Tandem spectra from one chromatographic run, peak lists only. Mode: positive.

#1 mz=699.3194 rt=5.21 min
strong (>30%): 184.0739 421.3456 477.3010 519.4916 640.4664 682.4886
medium (5-30%): 59.0651 363.1731 364.1775 419.2314 421.3215 476.3047 519.4724 558.4525 558.4720 601.4944 663.4997 681.5123

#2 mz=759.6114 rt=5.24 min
strong (>30%): 701.5565
medium (5-30%): 184.0727 574.4932 618.5121
weak (<5%): 575.5037 683.5489 726.5210

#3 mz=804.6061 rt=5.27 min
strong (>30%): 184.0725 704.5208
medium (5-30%): 413.2646 414.2650 619.5327 744.4793 760.4772
weak (<5%): 339.2874 340.2925 549.2599 605.5531 663.4929 705.5261 717.5137 786.5095 786.5844 786.6269 787.5355

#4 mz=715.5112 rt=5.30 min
strong (>30%): 704.5197
medium (5-30%): 184.0734 521.4584 543.4427 667.4293 698.4655 705.5281
weak (<5%): 146.9829 363.1723 364.1711 450.2929 475.3020 476.3071 544.4399 668.4517 697.5435 704.5909

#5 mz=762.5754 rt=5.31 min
strong (>30%): 704.5232
medium (5-30%): 184.0733 762.5743
weak (<5%): 577.5106

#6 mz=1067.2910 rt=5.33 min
strong (>30%): 704.5078 704.5297 726.4989
medium (5-30%): 184.0700 531.4830 531.5068 667.4100 667.4664 705.5121 727.4854
weak (<5%): 532.4873 533.4916 534.4929 545.5032 668.4404 705.4968 705.5322 727.5336

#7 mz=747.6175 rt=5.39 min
strong (>30%): 575.5028 689.5567
medium (5-30%): 184.0734 730.5375 747.6078
weak (<5%): 311.2597 339.2923 562.4960 711.4935 731.5214

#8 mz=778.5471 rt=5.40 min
strong (>30%): 325.2735 339.2893 778.5417
medium (5-30%): 184.0727 743.5207 761.5286
weak (<5%): 311.2576 353.3046 589.5167 725.5096

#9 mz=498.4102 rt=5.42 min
strong (>30%): 165.0901 211.0977 463.3776 498.4141
medium (5-30%): 193.0840
weak (<5%): 109.0988 121.1040 137.0955 149.0930 167.1060 372.9774 403.3611 419.3972 449.4204 463.4501 481.3653 481.3938 481.4252

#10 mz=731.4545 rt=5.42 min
strong (>30%): 184.0731 185.0755
medium (5-30%): 125.0000 184.9631 495.3287 729.2098
weak (<5%): 86.0977 166.0634 476.3136 477.3189 494.3231 548.4755

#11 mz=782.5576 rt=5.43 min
strong (>30%): 782.5562
medium (5-30%): 522.5215 620.4984
weak (<5%): 184.0722 207.9963 311.2938 336.2346 354.2365 540.5327 597.4883 623.4992 641.5169 764.5591

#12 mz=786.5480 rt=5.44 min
strong (>30%): 601.5123
medium (5-30%): 599.5043 600.5066
weak (<5%): 184.0722 313.2723 314.2776 315.2807 627.5271 645.4788 645.5060 728.5346 768.5483

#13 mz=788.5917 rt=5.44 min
strong (>30%): 730.5382
medium (5-30%): 184.0731 599.5037 788.5909

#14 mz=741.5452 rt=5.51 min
strong (>30%): 730.5304 741.5426
medium (5-30%): 184.0738 558.4863 682.4706 693.4469 723.5172 731.5427
weak (<5%): 146.9822 313.2745 314.2751 359.2568 364.2620 365.2672 547.4653 569.4509 600.4989 724.5272

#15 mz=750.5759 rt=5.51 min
strong (>30%): 692.5225
medium (5-30%): 184.0736 565.5051
weak (<5%): 313.2758 314.2774 339.2903 340.2930 563.5030 564.5102 609.4925

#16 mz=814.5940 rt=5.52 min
strong (>30%): 625.5181
medium (5-30%): 184.0725 756.5492 797.5290
weak (<5%): 339.2878 361.2719 387.2920 626.5231 629.5409 631.4723 731.5419 755.4665 779.5143

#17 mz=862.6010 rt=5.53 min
strong (>30%): 804.5537
medium (5-30%): 184.0731 862.6052
weak (<5%): 520.5086 602.5235 844.6082

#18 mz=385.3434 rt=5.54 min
strong (>30%): 367.3375 385.3443
medium (5-30%): 159.1163 173.1312 213.1648 219.1750 241.1964 255.2100 273.2293 368.3637
weak (<5%): 95.0874 145.1005 147.1158 193.1918 201.1680 219.2035 293.1779 294.1878

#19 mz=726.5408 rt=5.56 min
strong (>30%): 726.5375
medium (5-30%): 184.0728 537.4860
weak (<5%): 146.9794 521.4588 543.4366 543.4771 585.4877 667.4247 709.4991 718.5347

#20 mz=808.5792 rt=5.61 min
strong (>30%): 808.5755
medium (5-30%): 184.0730 623.5018
weak (<5%): 185.0752 186.0762 790.5421 790.5805

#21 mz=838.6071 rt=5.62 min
strong (>30%): 780.5529
medium (5-30%): 184.0726 838.6055
weak (<5%): 653.5417

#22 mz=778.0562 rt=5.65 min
strong (>30%): 595.4695 719.4608 719.5433 720.5462
medium (5-30%): 184.0730 573.4880 589.5199
weak (<5%): 146.9813 185.0767 339.2896 340.2931 341.2951 538.2894 583.5121 718.5397 757.5635

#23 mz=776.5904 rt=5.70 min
strong (>30%): 718.5395
medium (5-30%): 184.0727 339.2899 340.2928 776.5846
weak (<5%): 591.5245

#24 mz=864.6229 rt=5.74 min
strong (>30%): 806.5638
medium (5-30%): 184.0742
weak (<5%): 522.5057 587.5510 804.4989 804.5330 846.5792 846.6214

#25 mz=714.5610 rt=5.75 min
strong (>30%): 184.0721 573.4865 703.5730
medium (5-30%): 542.4911 666.4854 704.5563 704.5837
weak (<5%): 125.0001 237.2212 502.5020 543.4872 574.4905 667.4817 667.5140

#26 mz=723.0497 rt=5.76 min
strong (>30%): 723.0496
medium (5-30%): 502.5000 503.5016 520.5062 521.5134 551.5012 693.5137
weak (<5%): 184.0736 264.2732 280.2655 462.7981 538.4887 656.4316 682.4423 683.4476 693.0099 694.0162 720.7407

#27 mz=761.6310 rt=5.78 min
strong (>30%): 703.5764
medium (5-30%): 184.0734 576.5065 577.5187 761.6238

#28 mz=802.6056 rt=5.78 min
strong (>30%): 744.5560
medium (5-30%): 184.0733 613.5217
weak (<5%): 619.4612 743.4658

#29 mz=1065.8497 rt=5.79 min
strong (>30%): 703.5756 725.5604
medium (5-30%): 184.0729 666.4728 704.5759 726.5582 1065.8397
weak (<5%): 502.5020 542.4794 542.5039 666.5057 667.4930 685.5985 723.0339 726.5948

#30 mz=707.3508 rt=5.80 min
strong (>30%): 184.0730 185.0756
medium (5-30%): 125.0002 705.2861
weak (<5%): 86.0981 166.0630 184.9622 186.0777 468.3107 469.3105 479.3326 497.3431 524.4738

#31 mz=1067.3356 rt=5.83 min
strong (>30%): 703.5813 725.5604
medium (5-30%): 184.0724 522.5363 540.5260 540.5554 546.5230 704.5682 704.5921 704.6234 706.5351 726.5387 726.5674 864.6439 864.6660 1050.6597 1050.7103 1067.3379

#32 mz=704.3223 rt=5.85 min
strong (>30%): 184.0730 185.0761
medium (5-30%): 686.5684
weak (<5%): 86.0980 124.9998 702.3309

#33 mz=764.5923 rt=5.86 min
strong (>30%): 579.5267 623.5042 706.5396
medium (5-30%): 184.0734 577.5192 578.5234
weak (<5%): 624.5110

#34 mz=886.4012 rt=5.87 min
strong (>30%): 869.3729
medium (5-30%): 395.2372 633.2166 673.2484 751.2948 791.3270 871.7484 886.3997
weak (<5%): 119.0856 341.1304 365.2270 459.2093 539.1753 555.1702 866.5990 870.3704 871.0764 871.3036

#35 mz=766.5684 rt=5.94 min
strong (>30%): 577.5201 766.5767
medium (5-30%): 184.0737
weak (<5%): 625.5145 749.5344

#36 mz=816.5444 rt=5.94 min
strong (>30%): 733.5551
medium (5-30%): 184.0735 627.5430 631.5403 633.4910 732.5724
weak (<5%): 611.4965 611.5217 630.5322 675.4945 675.5192 675.5453 732.5385 756.5322 757.4700 757.5165 758.5649 799.5464

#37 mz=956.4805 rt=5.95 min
strong (>30%): 956.4826
medium (5-30%): 614.2567 679.5488 679.5717 754.5430 912.5523
weak (<5%): 88.1141 184.0726 628.5562 732.5664 732.5842 733.5727 754.5071

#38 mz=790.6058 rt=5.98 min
strong (>30%): 732.5544
medium (5-30%): 184.0733 790.6041
weak (<5%): 369.3517 605.5416 649.5209 733.5556

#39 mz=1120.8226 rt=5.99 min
strong (>30%): 754.5338 755.5402 1120.8143
medium (5-30%): 571.4644 695.4663 756.5366
weak (<5%): 549.4891 572.4611 696.4584 696.4833 732.5512 734.5737 747.5703

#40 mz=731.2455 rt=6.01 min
strong (>30%): 184.0735
medium (5-30%): 185.0773 727.5709 728.5695
weak (<5%): 577.5148 705.5851 728.5987

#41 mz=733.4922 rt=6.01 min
strong (>30%): 184.0726 185.0750
medium (5-30%): 124.9998 731.2177
weak (<5%): 86.0974 166.0628 184.9614 477.3156 495.3290 496.3390 497.3434 550.4899

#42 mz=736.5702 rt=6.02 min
strong (>30%): 736.5669
medium (5-30%): 184.0725 551.5016
weak (<5%): 185.0759 186.0770 187.0802

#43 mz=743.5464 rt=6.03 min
strong (>30%): 184.0727 732.5474
medium (5-30%): 185.0759 571.4667 695.4592 733.5561
weak (<5%): 146.9824 478.3255 549.4910 560.4730 602.5128 684.4690 696.4673

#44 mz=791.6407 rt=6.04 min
strong (>30%): 733.5577
medium (5-30%): 184.0729 606.5446 650.5227 732.5500
weak (<5%): 185.0760 603.5364 604.5358 605.5430 758.5722 759.5728

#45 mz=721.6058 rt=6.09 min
strong (>30%): 184.0728 185.0759
medium (5-30%): 124.9996 719.2513
weak (<5%): 86.0980 361.2733 497.3438

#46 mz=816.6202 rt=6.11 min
strong (>30%): 627.5375 758.5720
medium (5-30%): 184.0729
weak (<5%): 341.3065 629.5430 631.5473 759.5768 799.5518

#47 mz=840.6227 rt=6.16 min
strong (>30%): 655.5574 782.5702
medium (5-30%): 184.0731 653.5504 654.5539
weak (<5%): 783.5716

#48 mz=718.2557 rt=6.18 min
strong (>30%): 184.0732 577.5110
medium (5-30%): 185.0763 576.5063
weak (<5%): 124.9990 549.4875 575.5037 700.5853 716.2993

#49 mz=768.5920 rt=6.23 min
strong (>30%): 184.0731 585.4845 599.5018 627.5241 709.4771
medium (5-30%): 146.9818 313.2745 563.5041 625.5142 626.5211 750.5422
weak (<5%): 766.0989

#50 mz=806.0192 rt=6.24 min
strong (>30%): 184.0734 623.5026 747.5718 748.5748
medium (5-30%): 185.0760 601.5224 617.5510 747.4883 784.5899 785.5903
weak (<5%): 146.9826 186.0799 538.2809 611.5351 746.5519 746.5829 786.5995 803.9986

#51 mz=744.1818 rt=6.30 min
strong (>30%): 184.0723 601.5128 603.5157
medium (5-30%): 314.2754 315.2782 575.5044 600.5077 602.5177
weak (<5%): 170.0579 185.0765 186.0777 313.2767 316.2819 701.4647 740.5729 741.5574 742.2208 742.5557

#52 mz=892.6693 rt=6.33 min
strong (>30%): 834.6030
medium (5-30%): 184.0731
weak (<5%): 835.6006

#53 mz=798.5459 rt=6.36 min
strong (>30%): 184.0726 385.2733 613.5511
medium (5-30%): 185.0754 186.0771 391.2822 414.2764 544.3420 599.4937 657.5267
weak (<5%): 740.5231 781.5613

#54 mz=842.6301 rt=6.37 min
strong (>30%): 842.6251
medium (5-30%): 184.0730 657.5725 784.5856
weak (<5%): 655.5638 656.5653

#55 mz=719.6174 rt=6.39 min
strong (>30%): 184.0727 185.0759
medium (5-30%): 717.2813
weak (<5%): 86.0977 124.9992 578.5140

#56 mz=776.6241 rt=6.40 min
strong (>30%): 591.5356 718.5738
medium (5-30%): 184.0729 607.5067 635.5453
weak (<5%): 185.0760 186.0799 279.2736 361.2774 362.2789 388.2894 389.2860 577.5236 592.5371 734.5883 756.5562

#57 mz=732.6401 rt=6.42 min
strong (>30%): 184.0729 185.0761
medium (5-30%): 714.5978
weak (<5%): 86.0976 124.9996 730.2678

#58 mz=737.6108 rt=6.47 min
strong (>30%): 184.0729 185.0760 186.0775
medium (5-30%): 187.0791 735.2247
weak (<5%): 124.9996 361.2738 362.2780

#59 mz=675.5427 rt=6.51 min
strong (>30%): 311.2574 312.2619 364.2609 365.2638 534.4955
medium (5-30%): 280.2709 313.2739 434.2657 435.2690 657.5085
weak (<5%): 266.2816 267.2880 279.2668 285.2429 286.2438 314.2738 391.2814 533.4951

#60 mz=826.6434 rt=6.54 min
strong (>30%): 685.5790 768.5911
medium (5-30%): 184.0739 313.2525 627.5397 641.5546
weak (<5%): 203.1819 287.2392 341.3051 686.5791 769.5970

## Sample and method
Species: Mus musculus
Run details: material: macrophages; genotype: wild type; treatment: adipocyte conditioned medium, BSA; method: QTOF positive mode
Data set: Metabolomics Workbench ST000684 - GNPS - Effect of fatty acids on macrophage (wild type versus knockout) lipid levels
